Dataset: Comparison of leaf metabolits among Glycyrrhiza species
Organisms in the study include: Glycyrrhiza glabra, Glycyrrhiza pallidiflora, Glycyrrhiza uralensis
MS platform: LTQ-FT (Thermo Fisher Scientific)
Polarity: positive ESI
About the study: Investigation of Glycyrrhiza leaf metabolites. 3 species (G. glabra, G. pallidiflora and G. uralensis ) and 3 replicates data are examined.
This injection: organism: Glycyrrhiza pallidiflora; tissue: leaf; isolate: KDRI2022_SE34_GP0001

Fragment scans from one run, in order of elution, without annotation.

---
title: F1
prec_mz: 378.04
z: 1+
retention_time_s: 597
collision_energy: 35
masses: [309.98]
heights: [1.00]

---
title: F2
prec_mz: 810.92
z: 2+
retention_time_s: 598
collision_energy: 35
masses: [666.05, 679.83, 680.45, 723.01, 736.57, 737.46, 788.08, 1065.49, 1164.52, 1165.55]
heights: [0.16, 0.30, 0.28, 0.08, 1.00, 0.08, 0.17, 0.07, 0.21, 0.10]

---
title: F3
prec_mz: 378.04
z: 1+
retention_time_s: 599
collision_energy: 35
masses: [309.93]
heights: [1.00]

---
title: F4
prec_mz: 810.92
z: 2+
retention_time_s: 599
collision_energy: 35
masses: [666.07, 679.80, 680.47, 722.63, 736.58, 737.44, 788.14, 1065.47, 1164.56, 1165.54]
heights: [0.14, 0.29, 0.25, 0.17, 1.00, 0.08, 0.18, 0.08, 0.18, 0.08]

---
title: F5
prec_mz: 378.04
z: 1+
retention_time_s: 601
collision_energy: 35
masses: [309.96]
heights: [1.00]

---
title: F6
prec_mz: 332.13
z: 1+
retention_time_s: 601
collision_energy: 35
masses: [108.18, 152.10, 170.15, 314.14]
heights: [0.03, 0.07, 0.08, 1.00]

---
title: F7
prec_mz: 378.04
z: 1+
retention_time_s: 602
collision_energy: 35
masses: [309.98]
heights: [1.00]

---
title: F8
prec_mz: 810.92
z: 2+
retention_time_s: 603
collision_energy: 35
masses: [666.08, 679.81, 680.48, 722.62, 736.58, 737.46, 787.90, 788.52, 1164.52, 1165.58]
heights: [0.13, 0.32, 0.31, 0.14, 1.00, 0.08, 0.13, 0.10, 0.19, 0.11]

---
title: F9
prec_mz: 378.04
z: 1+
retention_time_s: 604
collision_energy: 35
masses: [309.96]
heights: [1.00]

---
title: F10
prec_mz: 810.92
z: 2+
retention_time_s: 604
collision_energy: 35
masses: [666.09, 680.04, 722.59, 736.34, 736.96, 788.13, 1065.47, 1164.53, 1165.55, 1221.53]
heights: [0.27, 0.94, 0.25, 1.00, 0.96, 0.33, 0.13, 0.27, 0.16, 0.11]

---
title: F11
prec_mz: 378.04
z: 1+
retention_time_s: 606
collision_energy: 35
masses: [309.97]
heights: [1.00]

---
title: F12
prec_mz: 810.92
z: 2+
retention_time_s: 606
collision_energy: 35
masses: [665.84, 679.79, 680.49, 722.61, 736.36, 737.03, 788.08, 1164.57, 1165.55, 1221.56]
heights: [0.15, 0.55, 0.47, 0.25, 1.00, 0.84, 0.31, 0.33, 0.19, 0.15]

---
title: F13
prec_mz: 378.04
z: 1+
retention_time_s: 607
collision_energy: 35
masses: [309.98]
heights: [1.00]

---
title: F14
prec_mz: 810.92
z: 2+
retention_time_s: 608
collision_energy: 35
masses: [666.11, 680.05, 722.77, 736.58, 737.43, 787.88, 788.64, 1164.48, 1165.52, 1221.55]
heights: [0.15, 0.54, 0.17, 1.00, 0.11, 0.13, 0.10, 0.19, 0.10, 0.07]

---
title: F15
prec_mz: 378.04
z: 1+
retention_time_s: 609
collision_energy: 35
masses: [309.99]
heights: [1.00]

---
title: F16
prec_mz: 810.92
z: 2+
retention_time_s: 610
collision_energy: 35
masses: [666.08, 680.06, 722.59, 736.59, 737.45, 787.91, 788.54, 793.25, 1164.53, 1165.57]
heights: [0.13, 0.55, 0.13, 1.00, 0.09, 0.11, 0.09, 0.08, 0.17, 0.09]

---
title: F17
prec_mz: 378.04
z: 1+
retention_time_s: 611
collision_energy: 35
masses: [309.96]
heights: [1.00]

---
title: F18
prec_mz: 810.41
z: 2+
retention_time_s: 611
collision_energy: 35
masses: [665.84, 679.80, 680.47, 722.62, 736.37, 737.01, 788.12, 1065.51, 1164.54, 1165.56]
heights: [0.15, 0.53, 0.47, 0.24, 1.00, 0.75, 0.31, 0.14, 0.28, 0.16]

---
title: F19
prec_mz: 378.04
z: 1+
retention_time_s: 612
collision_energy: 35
masses: [309.99]
heights: [1.00]

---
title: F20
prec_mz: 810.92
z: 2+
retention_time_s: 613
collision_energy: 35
masses: [666.10, 680.06, 722.38, 723.04, 736.36, 737.02, 787.85, 788.60, 1164.56, 1165.57]
heights: [0.21, 0.79, 0.13, 0.14, 1.00, 0.66, 0.21, 0.14, 0.27, 0.15]

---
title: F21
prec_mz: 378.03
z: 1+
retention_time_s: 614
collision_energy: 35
masses: [309.99]
heights: [1.00]

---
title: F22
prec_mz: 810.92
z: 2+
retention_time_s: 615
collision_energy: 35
masses: [666.11, 680.08, 722.60, 736.59, 737.48, 788.14, 793.68, 1065.52, 1164.53, 1165.57]
heights: [0.17, 0.55, 0.16, 1.00, 0.08, 0.21, 0.09, 0.07, 0.19, 0.10]

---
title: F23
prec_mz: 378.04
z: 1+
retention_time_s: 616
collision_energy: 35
masses: [309.98]
heights: [1.00]

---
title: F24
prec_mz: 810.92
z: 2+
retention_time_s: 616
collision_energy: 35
masses: [665.83, 680.04, 722.60, 736.57, 737.46, 788.11, 793.52, 1065.51, 1164.55, 1165.56]
heights: [0.09, 0.51, 0.15, 1.00, 0.08, 0.17, 0.07, 0.08, 0.17, 0.09]

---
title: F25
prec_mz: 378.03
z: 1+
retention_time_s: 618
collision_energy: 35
masses: [309.97]
heights: [1.00]

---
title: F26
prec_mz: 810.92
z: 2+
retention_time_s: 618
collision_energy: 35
masses: [666.06, 679.84, 680.53, 722.62, 736.39, 737.01, 788.12, 1065.48, 1164.55, 1165.55]
heights: [0.22, 0.57, 0.42, 0.24, 1.00, 0.76, 0.30, 0.16, 0.28, 0.15]

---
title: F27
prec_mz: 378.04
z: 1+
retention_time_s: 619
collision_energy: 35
masses: [309.99]
heights: [1.00]

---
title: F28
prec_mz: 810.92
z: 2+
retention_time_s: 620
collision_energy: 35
masses: [666.07, 679.82, 680.45, 722.65, 736.59, 788.12, 793.16, 1164.54, 1165.55, 1221.57]
heights: [0.15, 0.30, 0.24, 0.14, 1.00, 0.16, 0.08, 0.16, 0.09, 0.09]

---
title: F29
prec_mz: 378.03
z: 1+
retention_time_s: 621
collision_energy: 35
masses: [309.99]
heights: [1.00]

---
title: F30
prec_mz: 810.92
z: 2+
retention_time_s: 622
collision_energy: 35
masses: [665.86, 680.08, 722.66, 736.57, 787.82, 788.58, 793.14, 1164.54, 1165.55, 1221.56]
heights: [0.09, 0.53, 0.13, 1.00, 0.09, 0.10, 0.08, 0.16, 0.09, 0.08]

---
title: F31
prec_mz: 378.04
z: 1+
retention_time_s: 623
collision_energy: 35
masses: [309.99]
heights: [1.00]

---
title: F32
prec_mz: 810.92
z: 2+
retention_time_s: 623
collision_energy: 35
masses: [665.88, 679.81, 680.49, 722.56, 736.35, 737.00, 788.11, 1164.49, 1165.56, 1221.58]
heights: [0.13, 0.48, 0.40, 0.22, 1.00, 0.69, 0.31, 0.28, 0.15, 0.12]

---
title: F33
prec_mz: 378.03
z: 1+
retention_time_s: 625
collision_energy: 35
masses: [309.99]
heights: [1.00]

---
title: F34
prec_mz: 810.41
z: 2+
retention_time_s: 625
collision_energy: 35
masses: [666.06, 679.83, 680.48, 722.47, 736.61, 737.45, 787.90, 788.63, 1164.53, 1165.55]
heights: [0.14, 0.33, 0.27, 0.10, 1.00, 0.08, 0.11, 0.10, 0.18, 0.09]

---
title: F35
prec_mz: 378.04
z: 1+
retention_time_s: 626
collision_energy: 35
masses: [309.95]
heights: [1.00]

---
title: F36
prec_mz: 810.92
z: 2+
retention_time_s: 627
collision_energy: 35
masses: [666.02, 679.81, 680.45, 722.36, 736.58, 737.38, 788.15, 1065.40, 1164.55, 1165.55]
heights: [0.17, 0.32, 0.26, 0.09, 1.00, 0.11, 0.19, 0.09, 0.19, 0.11]

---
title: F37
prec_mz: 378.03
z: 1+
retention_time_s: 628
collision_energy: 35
masses: [309.97]
heights: [1.00]

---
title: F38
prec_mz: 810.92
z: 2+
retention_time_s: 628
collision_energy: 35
masses: [665.84, 679.86, 680.52, 722.40, 736.53, 788.14, 1065.48, 1164.55, 1165.57, 1221.52]
heights: [0.08, 0.32, 0.22, 0.08, 1.00, 0.16, 0.08, 0.17, 0.09, 0.08]

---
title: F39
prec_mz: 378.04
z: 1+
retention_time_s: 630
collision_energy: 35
masses: [309.98]
heights: [1.00]

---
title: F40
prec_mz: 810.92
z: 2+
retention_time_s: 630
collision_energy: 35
masses: [666.08, 680.06, 722.58, 736.57, 787.89, 788.54, 793.16, 1065.48, 1164.51, 1165.57]
heights: [0.13, 0.49, 0.13, 1.00, 0.11, 0.11, 0.08, 0.08, 0.17, 0.09]

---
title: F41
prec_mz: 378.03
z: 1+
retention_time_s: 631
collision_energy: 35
masses: [309.97]
heights: [1.00]

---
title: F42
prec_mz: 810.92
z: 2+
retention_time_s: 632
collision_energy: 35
masses: [665.84, 679.79, 680.50, 722.39, 736.34, 737.01, 787.92, 1065.50, 1164.51, 1165.56]
heights: [0.15, 0.47, 0.38, 0.15, 1.00, 0.67, 0.21, 0.12, 0.28, 0.14]

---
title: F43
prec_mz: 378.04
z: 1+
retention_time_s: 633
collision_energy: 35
masses: [309.98]
heights: [1.00]

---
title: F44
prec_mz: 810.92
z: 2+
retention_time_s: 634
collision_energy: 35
masses: [666.08, 679.79, 680.46, 722.40, 736.56, 737.40, 788.09, 793.17, 1164.49, 1165.57]
heights: [0.14, 0.32, 0.26, 0.08, 1.00, 0.11, 0.18, 0.09, 0.18, 0.09]

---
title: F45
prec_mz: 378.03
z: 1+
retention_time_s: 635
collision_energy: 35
masses: [309.96]
heights: [1.00]

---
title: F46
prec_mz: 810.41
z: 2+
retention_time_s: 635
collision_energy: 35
masses: [666.05, 680.09, 722.66, 736.57, 787.93, 788.54, 793.28, 1065.46, 1164.54, 1165.59]
heights: [0.11, 0.49, 0.13, 1.00, 0.10, 0.09, 0.09, 0.07, 0.18, 0.10]

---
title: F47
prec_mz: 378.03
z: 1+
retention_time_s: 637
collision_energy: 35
masses: [309.97]
heights: [1.00]

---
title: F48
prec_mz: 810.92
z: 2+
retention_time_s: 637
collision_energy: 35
masses: [666.10, 679.81, 680.50, 722.38, 736.57, 737.48, 787.91, 793.65, 1164.54, 1165.56]
heights: [0.12, 0.30, 0.25, 0.08, 1.00, 0.08, 0.12, 0.08, 0.17, 0.09]

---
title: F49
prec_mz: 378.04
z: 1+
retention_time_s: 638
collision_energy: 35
masses: [309.99]
heights: [1.00]

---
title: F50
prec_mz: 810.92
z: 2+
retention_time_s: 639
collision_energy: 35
masses: [665.90, 680.03, 722.42, 736.59, 737.43, 788.10, 793.23, 1065.49, 1164.51, 1165.54]
heights: [0.08, 0.57, 0.07, 1.00, 0.08, 0.16, 0.08, 0.08, 0.18, 0.10]

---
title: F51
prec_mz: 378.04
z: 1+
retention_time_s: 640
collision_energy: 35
masses: [309.96]
heights: [1.00]

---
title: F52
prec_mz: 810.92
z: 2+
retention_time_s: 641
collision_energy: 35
masses: [666.10, 680.04, 722.63, 736.58, 737.50, 787.83, 788.55, 793.16, 1164.53, 1165.55]
heights: [0.16, 0.56, 0.16, 1.00, 0.08, 0.10, 0.10, 0.08, 0.20, 0.10]

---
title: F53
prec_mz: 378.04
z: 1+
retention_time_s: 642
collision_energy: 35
masses: [309.93]
heights: [1.00]

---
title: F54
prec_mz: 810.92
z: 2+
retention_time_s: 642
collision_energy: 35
masses: [666.04, 680.04, 722.63, 736.56, 787.92, 788.62, 1065.50, 1164.57, 1165.55, 1221.54]
heights: [0.15, 0.53, 0.14, 1.00, 0.11, 0.09, 0.08, 0.18, 0.10, 0.08]

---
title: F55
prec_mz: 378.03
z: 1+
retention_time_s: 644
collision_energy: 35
masses: [309.96]
heights: [1.00]

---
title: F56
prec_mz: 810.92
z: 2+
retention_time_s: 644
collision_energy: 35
masses: [666.08, 679.85, 680.52, 722.38, 736.37, 737.03, 788.13, 1164.55, 1165.62, 1221.54]
heights: [0.24, 0.56, 0.35, 0.13, 1.00, 0.73, 0.29, 0.28, 0.15, 0.12]

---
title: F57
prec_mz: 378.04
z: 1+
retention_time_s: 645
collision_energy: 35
masses: [309.94]
heights: [1.00]

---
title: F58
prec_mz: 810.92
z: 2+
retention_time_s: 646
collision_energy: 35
masses: [665.84, 680.05, 723.03, 736.36, 737.00, 788.11, 793.59, 1065.50, 1164.50, 1165.56]
heights: [0.13, 0.82, 0.14, 1.00, 0.73, 0.28, 0.13, 0.14, 0.29, 0.14]

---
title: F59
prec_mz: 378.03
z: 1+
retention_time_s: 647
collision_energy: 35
masses: [309.94]
heights: [1.00]

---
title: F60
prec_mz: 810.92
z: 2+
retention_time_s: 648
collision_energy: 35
masses: [666.07, 680.05, 722.63, 736.44, 737.05, 788.14, 793.23, 1065.46, 1164.56, 1165.59]
heights: [0.20, 0.70, 0.19, 1.00, 0.50, 0.29, 0.11, 0.10, 0.23, 0.13]
